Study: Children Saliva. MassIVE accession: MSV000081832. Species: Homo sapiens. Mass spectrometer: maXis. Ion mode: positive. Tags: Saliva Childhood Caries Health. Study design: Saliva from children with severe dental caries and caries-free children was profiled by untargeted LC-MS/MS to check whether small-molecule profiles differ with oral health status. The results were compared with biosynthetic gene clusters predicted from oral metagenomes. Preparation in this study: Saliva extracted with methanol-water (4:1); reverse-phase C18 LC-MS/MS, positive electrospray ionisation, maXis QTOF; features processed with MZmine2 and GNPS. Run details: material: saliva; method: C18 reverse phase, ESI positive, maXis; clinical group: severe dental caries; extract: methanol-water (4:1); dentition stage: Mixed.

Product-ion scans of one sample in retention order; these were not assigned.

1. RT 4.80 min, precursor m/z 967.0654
(923.9847, 4)
(923.1760, 4)
(923.0167, 17)
(922.0058, 100)
(851.9558, 3)
(790.7169, 4)
(789.9776, 5)
(677.9841, 10)
(419.4329, 4)
(375.0356, 3)
(373.2426, 5)
(260.1486, 5)
(228.9090, 4)
(226.1024, 4)

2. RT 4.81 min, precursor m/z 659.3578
(659.3486, 35)
(629.3523, 31)
(617.0266, 22)
(591.7977, 29)
(582.8670, 28)
(532.9568, 22)
(443.3259, 27)
(420.9792, 23)
(419.1869, 24)
(283.1457, 23)
(208.0931, 21)
(207.0972, 100)
(195.1340, 47)
(177.0872, 93)

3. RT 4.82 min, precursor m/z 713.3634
(713.3675, 36)
(692.0294, 26)
(684.4059, 31)
(684.3459, 33)
(683.3612, 50)
(651.3398, 28)
(552.1837, 28)
(373.0359, 39)
(370.1763, 34)
(369.1920, 38)
(337.1599, 100)
(302.0768, 28)
(247.0945, 28)
(197.0507, 25)

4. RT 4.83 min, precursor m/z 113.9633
(113.9622, 100)
(97.0643, 17)

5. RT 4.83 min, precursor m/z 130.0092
(130.0094, 100)
(90.9049, 23)

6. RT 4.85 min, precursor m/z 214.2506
(214.2523, 100)
(195.1231, 2)
(130.9982, 14)
(92.9011, 9)
(85.9409, 10)

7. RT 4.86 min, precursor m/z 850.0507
(850.0497, 62)
(831.2030, 28)
(808.0902, 23)
(807.9955, 100)
(702.5656, 21)
(594.8840, 37)
(542.0757, 22)
(397.1928, 22)
(344.7832, 21)
(310.1405, 36)
(288.0052, 24)
(279.0641, 23)
(270.9254, 23)
(245.9352, 30)

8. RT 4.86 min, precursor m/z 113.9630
(113.9626, 100)
(90.9463, 24)

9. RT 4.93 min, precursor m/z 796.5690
(423.3195, 2)
(422.3207, 22)
(421.3173, 77)
(377.2628, 18)
(376.2591, 100)
(302.1863, 4)
(292.2012, 2)

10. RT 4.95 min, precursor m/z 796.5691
(423.3193, 3)
(422.3188, 20)
(421.3172, 100)
(394.2756, 3)
(378.2668, 2)
(377.2618, 19)
(376.2582, 79)

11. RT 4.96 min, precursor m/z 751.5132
(716.0767, 11)
(560.9722, 12)
(420.0796, 10)
(398.2466, 29)
(394.2523, 11)
(378.2575, 14)
(377.2646, 17)
(376.2639, 100)
(297.2007, 10)
(283.1513, 18)
(256.1111, 9)
(252.1205, 10)
(238.8615, 15)
(129.0737, 15)

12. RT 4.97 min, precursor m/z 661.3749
(629.3440, 3)
(316.1814, 15)
(315.1785, 100)
(301.1635, 4)
(284.1538, 14)
(283.1513, 88)
(253.1396, 2)
(239.1269, 4)
(208.1007, 2)
(207.0987, 72)
(178.0850, 3)
(177.0883, 38)

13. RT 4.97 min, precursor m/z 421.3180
(421.3210, 39)
(378.3029, 2)
(378.2584, 3)
(377.2615, 35)
(376.2603, 100)
(303.1878, 3)
(302.1823, 6)
(293.1875, 6)
(292.2015, 8)
(275.1752, 4)
(219.0918, 3)
(209.1317, 5)
(208.1568, 3)
(161.1357, 2)

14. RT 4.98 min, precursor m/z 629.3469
(627.2841, 15)
(597.1152, 13)
(543.0693, 13)
(532.0581, 12)
(401.1877, 13)
(372.0739, 12)
(371.9515, 16)
(315.1812, 54)
(284.1513, 13)
(283.1515, 100)
(207.0972, 72)
(177.0851, 89)
(133.0891, 15)
(99.9872, 17)

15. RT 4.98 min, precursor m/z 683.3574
(683.3494, 100)
(672.9355, 12)
(626.7929, 9)
(598.6623, 10)
(540.5676, 12)
(424.9659, 8)
(369.1792, 21)
(339.1678, 10)
(338.1567, 24)
(337.1603, 90)
(290.1759, 15)
(269.9020, 10)
(135.1092, 8)
(123.0772, 9)

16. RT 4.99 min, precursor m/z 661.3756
(629.3310, 4)
(316.1784, 12)
(315.1772, 100)
(301.1595, 4)
(284.1546, 14)
(283.1991, 3)
(283.1498, 58)
(239.1197, 2)
(207.0980, 39)
(178.0906, 2)
(177.0872, 24)
(117.0905, 2)

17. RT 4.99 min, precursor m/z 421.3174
(421.3146, 45)
(385.1460, 14)
(378.2653, 11)
(377.2620, 33)
(376.2602, 100)
(292.2085, 11)
(285.1031, 11)
(279.1264, 14)
(257.1166, 11)
(255.0822, 12)
(219.2031, 13)
(104.0085, 12)
(101.0623, 12)
(80.9508, 12)

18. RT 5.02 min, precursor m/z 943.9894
(943.9924, 100)
(905.1381, 5)
(871.5327, 11)
(858.4363, 13)
(851.9050, 6)
(837.9823, 6)
(790.9172, 5)
(782.9561, 6)
(606.7734, 8)
(604.5828, 5)
(395.3221, 7)
(369.8136, 10)
(283.1434, 9)
(261.1083, 13)

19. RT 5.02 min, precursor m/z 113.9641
(113.9651, 100)
(96.0801, 54)

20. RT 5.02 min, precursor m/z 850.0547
(850.0456, 54)
(848.0180, 27)
(808.9943, 49)
(807.9953, 100)
(802.9924, 30)
(710.0711, 28)
(595.6701, 22)
(584.8568, 27)
(399.2141, 26)
(390.4759, 29)
(318.9040, 24)
(251.0972, 26)
(237.1057, 34)
(236.9577, 25)

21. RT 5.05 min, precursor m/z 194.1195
(194.1179, 100)
(151.9377, 8)
(135.0464, 30)

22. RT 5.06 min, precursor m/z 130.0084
(130.0072, 100)
(126.9750, 20)
(113.0637, 21)
(111.0405, 29)
(110.0116, 19)
(108.9594, 19)
(97.0125, 16)

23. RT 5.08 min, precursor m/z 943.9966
(943.9865, 100)
(941.2209, 13)
(940.9019, 11)
(852.1210, 10)
(765.1851, 11)
(696.9207, 12)
(603.0107, 9)
(573.7237, 11)
(538.0637, 13)
(424.9293, 15)
(361.9980, 13)
(319.2182, 11)
(247.1323, 9)
(207.1000, 10)

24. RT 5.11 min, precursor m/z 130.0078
(130.0076, 100)
(113.9632, 19)
(106.9910, 5)
(101.0530, 17)
(88.9805, 21)

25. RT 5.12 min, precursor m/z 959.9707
(959.9708, 100)
(956.5339, 22)
(953.1874, 23)
(811.0273, 30)
(753.9948, 38)
(729.1113, 27)
(525.6646, 38)
(523.2273, 21)
(493.7561, 38)
(409.1793, 24)
(380.0250, 20)
(335.2157, 28)
(332.9608, 24)
(275.9820, 27)

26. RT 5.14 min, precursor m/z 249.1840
(249.1822, 100)
(231.0100, 15)
(227.9464, 11)
(208.1342, 10)
(206.9662, 10)
(206.0452, 11)
(197.0392, 3)
(184.9542, 7)
(178.0941, 10)
(151.1462, 9)
(137.9589, 14)

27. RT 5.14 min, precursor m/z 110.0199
(99.1030, 8)
(99.0098, 8)
(98.0142, 9)
(87.0054, 100)

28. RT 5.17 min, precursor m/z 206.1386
(206.1360, 100)
(190.1076, 6)
(189.1353, 16)
(145.0622, 13)
(117.0891, 16)

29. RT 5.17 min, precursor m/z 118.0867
(118.0844, 100)
(105.5218, 15)
(94.0081, 14)

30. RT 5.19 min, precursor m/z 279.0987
(279.0976, 100)
(277.2520, 13)
(277.2112, 10)
(263.0137, 4)
(248.0322, 7)
(198.8728, 7)
(181.0832, 7)
(129.1266, 7)
(123.1073, 7)
(105.0685, 7)
(80.9545, 11)

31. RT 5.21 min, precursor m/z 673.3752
(673.3748, 29)
(632.6356, 12)
(440.7726, 11)
(377.2080, 26)
(360.2025, 33)
(359.2053, 100)
(284.1547, 31)
(283.1492, 96)
(253.1385, 18)
(237.1126, 13)
(208.1000, 21)
(207.0988, 94)
(177.0870, 94)
(115.9570, 12)

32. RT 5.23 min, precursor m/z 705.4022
(675.3817, 12)
(674.3776, 25)
(673.3726, 100)
(644.0352, 8)
(377.2122, 5)
(360.2092, 15)
(359.2028, 76)
(329.1954, 10)
(319.0733, 5)
(285.1482, 4)
(283.1487, 56)
(251.1622, 4)
(207.0979, 65)
(177.0880, 43)

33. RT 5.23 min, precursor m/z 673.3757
(649.2738, 22)
(635.9692, 23)
(610.9979, 19)
(607.0078, 19)
(602.0326, 19)
(371.1855, 19)
(359.2056, 43)
(319.2412, 19)
(315.1829, 74)
(283.1541, 36)
(259.1262, 19)
(253.1530, 21)
(207.0997, 100)
(177.0853, 32)

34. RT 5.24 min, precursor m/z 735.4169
(704.3867, 20)
(703.4502, 11)
(703.3908, 48)
(674.3813, 21)
(673.3692, 27)
(377.2171, 19)
(359.2054, 60)
(329.1883, 33)
(284.1542, 23)
(283.1511, 93)
(253.1396, 28)
(208.1054, 24)
(207.0979, 100)
(177.0892, 72)

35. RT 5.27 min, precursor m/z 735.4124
(705.3838, 9)
(704.3845, 26)
(703.3837, 100)
(673.3708, 21)
(389.2113, 5)
(377.2184, 14)
(360.2141, 14)
(359.2044, 77)
(284.1548, 20)
(283.1508, 82)
(253.1380, 6)
(208.1009, 7)
(207.0986, 67)
(177.0878, 44)

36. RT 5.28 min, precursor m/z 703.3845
(584.9793, 13)
(467.1969, 12)
(442.0336, 13)
(400.8128, 9)
(388.1268, 12)
(378.2133, 12)
(363.1605, 12)
(359.2043, 53)
(298.8640, 14)
(284.1564, 12)
(283.1481, 38)
(276.1325, 11)
(207.0998, 100)
(177.0895, 43)

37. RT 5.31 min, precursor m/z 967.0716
(924.0148, 6)
(923.0029, 15)
(922.0068, 100)
(789.9745, 12)
(678.9826, 11)
(677.9783, 7)
(640.0037, 7)
(565.9481, 10)
(490.0448, 7)
(455.2502, 7)
(321.9304, 6)
(269.0157, 7)
(267.1900, 7)
(177.8481, 13)

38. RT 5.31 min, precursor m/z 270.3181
(270.3154, 100)
(239.1449, 10)
(228.1588, 2)
(220.9868, 5)
(217.9628, 2)
(211.2106, 9)
(194.0048, 8)
(182.0408, 8)
(111.1200, 9)
(85.0650, 10)

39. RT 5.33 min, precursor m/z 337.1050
(337.1030, 100)
(335.2158, 20)
(317.2115, 11)
(281.0772, 11)
(277.1327, 12)
(253.1448, 12)
(252.8926, 10)
(235.1664, 10)
(211.0192, 10)
(181.9653, 9)
(165.8706, 12)
(132.9619, 12)
(130.9892, 9)
(83.0857, 16)

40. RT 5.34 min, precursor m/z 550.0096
(550.0048, 25)
(538.4911, 36)
(527.4999, 31)
(526.9906, 100)
(515.4943, 34)
(410.2056, 33)
(402.1232, 18)
(348.2330, 17)
(341.2192, 18)
(317.9377, 19)
(254.9671, 18)
(231.0947, 27)
(156.9854, 26)
(140.0674, 36)

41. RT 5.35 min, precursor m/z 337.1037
(337.1038, 100)
(335.2200, 12)
(331.2122, 4)
(331.0699, 5)
(322.1596, 5)
(316.1718, 6)
(298.0345, 5)
(297.1175, 5)
(296.0461, 4)
(277.2063, 4)
(244.0803, 5)
(225.1444, 4)
(168.0236, 5)
(107.9646, 4)

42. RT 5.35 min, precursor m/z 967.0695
(923.0306, 24)
(922.0152, 100)
(900.1523, 5)
(792.0883, 7)
(677.9752, 7)
(657.9774, 6)
(543.9580, 5)
(493.9645, 5)
(489.1510, 6)
(466.6848, 5)
(339.9572, 5)
(337.1121, 6)
(321.9256, 7)
(321.0280, 11)

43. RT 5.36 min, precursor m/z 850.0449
(850.0358, 45)
(817.2878, 20)
(811.1685, 22)
(809.0087, 24)
(807.9987, 100)
(740.7135, 19)
(675.9808, 18)
(573.0679, 16)
(543.1493, 14)
(426.9530, 13)
(329.0459, 14)
(320.9077, 15)
(226.9903, 14)
(204.9897, 14)

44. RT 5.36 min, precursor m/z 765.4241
(734.3953, 47)
(733.3836, 50)
(719.1257, 34)
(704.3868, 41)
(661.5806, 27)
(654.9533, 41)
(654.7062, 26)
(615.6042, 28)
(556.6818, 28)
(359.1995, 63)
(355.2823, 28)
(207.0958, 100)
(178.0925, 55)
(177.0913, 36)

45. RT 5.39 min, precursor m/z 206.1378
(206.1366, 100)
(188.1284, 13)
(184.9665, 13)
(153.0561, 5)

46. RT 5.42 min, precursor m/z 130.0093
(130.0100, 100)
(111.0191, 34)
(110.0205, 23)
(89.9858, 16)

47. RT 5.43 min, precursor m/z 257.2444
(257.2468, 100)
(238.2227, 47)
(212.2063, 57)
(212.0505, 44)
(197.1524, 48)
(76.0356, 60)

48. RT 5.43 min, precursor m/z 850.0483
(847.7250, 19)
(809.0204, 31)
(808.9624, 32)
(807.9961, 100)
(765.3715, 20)
(728.0714, 23)
(726.1886, 19)
(695.9720, 17)
(409.9640, 16)
(403.1808, 16)
(339.9433, 18)
(290.9240, 24)
(209.1269, 17)
(140.0682, 18)

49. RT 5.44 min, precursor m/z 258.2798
(258.2794, 100)
(256.2942, 11)
(241.1757, 5)
(234.9521, 8)
(191.0275, 5)
(149.0615, 4)
(107.0626, 5)

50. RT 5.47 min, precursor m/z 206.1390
(206.1408, 100)
(174.1464, 7)
(167.0838, 13)
(166.9589, 16)

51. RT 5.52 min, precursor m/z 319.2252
(317.2042, 45)
(314.9362, 31)
(303.2887, 64)
(295.9668, 59)
(272.1900, 48)
(259.8718, 69)
(241.1200, 89)
(217.9612, 64)
(165.0917, 100)

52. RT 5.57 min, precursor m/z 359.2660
(357.1877, 14)
(341.2469, 16)
(338.1147, 16)
(300.2362, 52)
(299.2310, 92)
(283.1649, 16)
(257.2276, 34)
(256.2257, 100)
(255.1386, 16)
(253.1451, 15)
(252.2325, 14)
(183.0238, 16)
(113.0354, 53)
(88.0369, 30)

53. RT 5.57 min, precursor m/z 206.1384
(206.1418, 100)
(171.0241, 21)
(169.0222, 20)
(103.0773, 14)

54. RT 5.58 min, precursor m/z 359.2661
(359.2677, 15)
(317.2000, 12)
(300.2382, 16)
(299.2351, 100)
(258.1400, 17)
(257.2306, 16)
(256.2272, 58)
(228.1252, 15)
(203.0161, 13)
(177.0924, 13)
(114.0217, 19)
(113.0309, 16)
(88.0370, 12)
(81.0758, 18)

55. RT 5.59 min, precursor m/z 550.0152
(538.4838, 32)
(527.9813, 31)
(527.4934, 41)
(526.9878, 100)
(512.3480, 42)
(512.2813, 34)
(461.9499, 35)
(438.7716, 31)
(386.9583, 32)
(348.1101, 31)
(342.9230, 35)
(314.9861, 34)
(301.9127, 29)
(253.2515, 29)

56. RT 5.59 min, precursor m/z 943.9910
(944.0010, 100)
(923.0010, 19)
(907.2612, 20)
(884.1990, 21)
(879.0528, 18)
(807.9711, 18)
(788.5791, 20)
(753.6456, 20)
(661.2604, 20)
(568.8676, 26)
(540.8574, 26)
(507.0071, 23)
(433.2569, 27)
(353.9997, 27)

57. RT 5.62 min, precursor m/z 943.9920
(943.9945, 100)
(848.0794, 10)
(802.4277, 12)
(738.8787, 11)
(730.3755, 13)
(691.0672, 18)
(608.2271, 10)
(488.9849, 14)
(440.2186, 10)
(324.1071, 11)
(312.1613, 11)
(285.0390, 10)
(264.0216, 17)
(226.1019, 9)

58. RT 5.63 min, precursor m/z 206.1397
(206.1364, 100)
(200.9797, 6)
(184.9720, 10)
(159.0063, 12)
(142.9671, 8)
(138.9823, 9)
(112.9920, 9)
(109.1020, 10)
(102.0541, 10)
(102.0165, 11)

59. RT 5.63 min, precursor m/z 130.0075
(130.0095, 100)
(125.0056, 23)
(111.0082, 33)
(99.0129, 41)
(88.9800, 23)
(86.0109, 35)
(78.9964, 26)

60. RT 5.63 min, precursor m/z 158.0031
(158.0027, 18)
(148.0199, 17)
(141.1254, 13)
(130.0099, 16)
(128.9445, 6)
(125.0025, 17)
(116.9795, 32)
(107.9981, 10)
(106.9912, 100)

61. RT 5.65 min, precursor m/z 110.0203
(110.0221, 59)
(102.0022, 35)
(99.8966, 6)
(99.0140, 100)
(90.0073, 34)
(78.0000, 77)

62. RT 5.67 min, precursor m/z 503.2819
(455.2375, 22)
(414.0870, 14)
(329.1916, 38)
(315.1805, 17)
(314.8965, 15)
(283.1537, 46)
(253.1396, 45)
(223.1320, 14)
(208.1000, 13)
(207.0992, 61)
(178.0936, 23)
(177.0896, 100)
(163.0747, 35)
(75.0437, 16)

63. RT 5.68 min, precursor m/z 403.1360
(403.1319, 28)
(398.1182, 52)
(380.1192, 52)
(375.1216, 31)
(363.1125, 32)
(363.0586, 25)
(362.1075, 49)
(332.2459, 28)
(260.9071, 24)
(229.9480, 26)
(211.9338, 100)
(193.9201, 76)
(116.9635, 29)
(113.9648, 60)

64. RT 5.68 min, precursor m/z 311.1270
(311.1253, 100)
(293.2082, 29)
(292.2249, 13)
(268.3010, 15)
(249.2018, 16)
(247.2067, 22)
(239.1440, 19)
(222.1250, 16)
(211.1470, 17)
(161.1385, 28)
(150.1379, 19)
(147.1184, 22)
(142.9364, 42)
(123.1155, 15)

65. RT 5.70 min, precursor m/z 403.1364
(403.1347, 35)
(398.1411, 28)
(381.1340, 39)
(380.1127, 98)
(377.1048, 36)
(375.1102, 30)
(363.1690, 24)
(361.9968, 27)
(321.0788, 28)
(279.1964, 28)
(241.1280, 46)
(211.9352, 75)
(179.1464, 26)
(113.9660, 100)

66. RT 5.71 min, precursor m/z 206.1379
(206.1340, 100)
(188.1302, 28)
(187.1487, 23)
(170.1093, 12)
(103.0749, 14)
(76.0744, 17)

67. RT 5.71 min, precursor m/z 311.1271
(311.1292, 100)
(294.2233, 27)
(293.2064, 15)
(275.1985, 18)
(270.9932, 21)
(267.1804, 21)
(251.1612, 49)
(249.1818, 24)
(193.1648, 21)
(181.1003, 27)
(154.0425, 15)
(142.9386, 13)
(127.0747, 20)
(101.0819, 19)

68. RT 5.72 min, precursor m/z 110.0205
(110.0238, 17)
(99.9443, 19)
(99.0123, 28)
(98.5100, 100)
(89.5060, 16)

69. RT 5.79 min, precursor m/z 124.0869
(124.0850, 100)
(108.0644, 19)

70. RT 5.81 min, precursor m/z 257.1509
(257.1537, 100)
(239.1959, 8)
(238.2228, 5)
(215.2012, 7)
(208.9209, 9)
(189.1374, 6)
(183.1731, 13)
(167.1668, 6)
(130.9997, 9)
(111.1159, 9)
(95.0834, 14)

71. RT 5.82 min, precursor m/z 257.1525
(257.1486, 100)
(237.2128, 18)
(233.9837, 13)
(223.1669, 17)
(219.2081, 14)
(212.2420, 23)
(209.1782, 16)
(198.1857, 9)
(125.1341, 20)
(123.1147, 16)
(97.1052, 23)
(88.0444, 32)

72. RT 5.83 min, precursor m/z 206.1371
(206.1401, 100)
(188.1238, 37)
(187.9997, 32)
(184.9564, 11)
(154.9973, 37)
(143.9966, 41)
(139.9851, 40)

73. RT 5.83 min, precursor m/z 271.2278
(254.2227, 23)
(252.1573, 19)
(251.2673, 31)
(207.2096, 56)
(192.0851, 7)
(180.1485, 47)
(161.0290, 45)
(153.1334, 76)
(111.1165, 14)
(95.0878, 100)

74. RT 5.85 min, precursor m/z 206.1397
(206.1362, 100)
(187.9991, 10)
(170.1203, 9)
(163.9382, 14)
(113.9602, 8)
(76.0761, 18)

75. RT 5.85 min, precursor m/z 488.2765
(477.2367, 27)
(467.1060, 27)
(454.2438, 27)
(447.2927, 30)
(359.2112, 33)
(357.0909, 27)
(327.1937, 31)
(283.1471, 77)
(259.0602, 24)
(253.1369, 35)
(229.1210, 27)
(207.1024, 82)
(177.0878, 100)
(164.0801, 37)

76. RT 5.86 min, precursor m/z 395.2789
(395.2818, 100)
(393.2547, 13)
(379.3116, 12)
(354.2430, 12)
(328.9666, 13)
(309.1768, 15)
(308.3212, 12)
(274.0316, 10)
(273.2492, 12)
(239.1489, 11)
(223.0966, 11)
(194.1200, 15)
(129.0452, 11)
(85.1002, 10)

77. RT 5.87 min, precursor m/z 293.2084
(293.2110, 100)
(291.2024, 9)
(291.1306, 6)
(275.1148, 6)
(250.9804, 5)
(247.9699, 9)
(229.9201, 4)
(221.1160, 22)
(221.0887, 8)
(212.9811, 5)
(163.0751, 8)
(163.0400, 6)
(161.0950, 9)
(151.0972, 12)

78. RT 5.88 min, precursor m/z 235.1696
(235.1671, 100)
(217.0822, 22)
(212.9654, 15)
(199.9128, 14)
(194.9576, 8)
(194.1657, 19)
(192.9454, 15)
(190.0781, 6)
(189.0947, 17)
(179.1120, 32)
(154.9469, 8)
(113.9877, 7)
(96.0881, 23)
(91.0534, 15)

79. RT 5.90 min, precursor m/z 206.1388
(206.1369, 100)
(176.9716, 13)

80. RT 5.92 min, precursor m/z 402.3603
(386.2152, 9)
(379.1326, 17)
(377.1352, 13)
(355.1805, 9)
(351.8445, 10)
(297.2451, 16)
(291.1805, 10)
(289.2085, 11)
(285.2858, 13)
(283.2582, 100)
(283.1743, 9)
(248.8983, 10)
(225.0302, 17)
(177.0840, 10)

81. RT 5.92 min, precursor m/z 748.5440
(748.5439, 100)
(732.5215, 17)
(731.5290, 14)
(729.1349, 11)
(715.4225, 12)
(705.9435, 9)
(500.1561, 8)
(428.1312, 9)
(393.8602, 8)
(379.2149, 9)
(276.9665, 8)
(222.1454, 8)
(133.0864, 17)
(99.1234, 10)

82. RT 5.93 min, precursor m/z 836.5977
(836.5969, 100)
(807.9959, 41)
(742.4677, 35)
(633.0740, 30)
(510.7214, 42)
(396.8092, 31)
(371.9229, 38)
(343.1364, 29)
(324.9816, 37)
(293.0399, 26)
(234.0115, 32)
(224.8719, 28)
(184.0709, 30)
(161.1156, 32)

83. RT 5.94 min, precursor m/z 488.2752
(359.2088, 20)
(316.1781, 16)
(315.1714, 34)
(285.1658, 25)
(284.1519, 23)
(283.1494, 63)
(269.1342, 22)
(253.1415, 54)
(239.1261, 16)
(208.1064, 15)
(207.0986, 87)
(193.1112, 14)
(178.0910, 29)
(177.0858, 100)

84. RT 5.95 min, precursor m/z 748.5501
(748.5428, 100)
(739.9540, 27)
(681.4369, 30)
(678.0602, 25)
(665.4915, 26)
(566.9756, 25)
(543.2343, 42)
(502.0569, 33)
(494.0114, 27)
(480.9706, 27)
(335.1075, 32)
(326.2705, 31)
(317.2107, 33)
(133.0879, 42)

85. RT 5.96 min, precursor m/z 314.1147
(314.1146, 100)
(312.2541, 18)
(312.2107, 15)
(299.0607, 23)
(292.9405, 16)
(279.2268, 38)
(269.1272, 28)
(255.2292, 34)
(251.1603, 21)
(211.1342, 18)
(191.0851, 15)
(170.2111, 26)
(156.9905, 16)
(150.0156, 20)

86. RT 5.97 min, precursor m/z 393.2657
(393.2624, 100)
(375.2560, 12)
(364.1217, 11)
(359.2137, 11)
(307.1565, 13)
(306.0587, 11)
(281.2013, 11)
(281.1507, 10)
(279.1151, 13)
(277.2099, 14)
(261.0975, 10)
(169.0285, 20)
(123.1152, 15)
(120.9958, 31)

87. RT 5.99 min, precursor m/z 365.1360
(365.1354, 100)
(346.1796, 4)
(323.1982, 6)
(319.1806, 6)
(319.1449, 6)
(294.8423, 5)
(290.2564, 4)
(269.1484, 4)
(269.0835, 6)
(243.1092, 5)
(235.9693, 6)
(225.9890, 5)
(176.9321, 5)
(136.9861, 6)

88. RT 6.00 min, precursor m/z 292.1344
(290.1262, 14)
(277.2519, 59)
(268.9567, 48)
(263.2254, 53)
(255.2332, 100)
(203.1089, 59)
(161.0941, 94)

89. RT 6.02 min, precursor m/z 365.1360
(365.1397, 100)
(363.2550, 11)
(348.3313, 9)
(346.2481, 6)
(346.0217, 1)
(343.1596, 7)
(341.0070, 10)
(252.8144, 7)
(203.9618, 6)
(196.9791, 6)
(111.1219, 12)
(89.0241, 10)

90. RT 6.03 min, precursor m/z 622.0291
(622.0311, 100)
(620.4302, 6)
(540.0198, 21)
(393.9696, 5)
(365.1387, 5)
(345.1711, 6)
(334.9286, 5)
(329.9492, 4)
(311.9514, 5)
(287.9490, 6)
(266.9246, 4)
(247.9238, 5)
(229.9249, 7)
(227.9262, 10)

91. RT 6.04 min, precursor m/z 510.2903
(359.2097, 39)
(329.1924, 17)
(310.0482, 8)
(301.1709, 9)
(283.1493, 73)
(253.1416, 23)
(238.1117, 10)
(237.1100, 14)
(208.1047, 11)
(207.0982, 100)
(178.0877, 14)
(177.1219, 9)
(177.0880, 80)
(112.0790, 8)
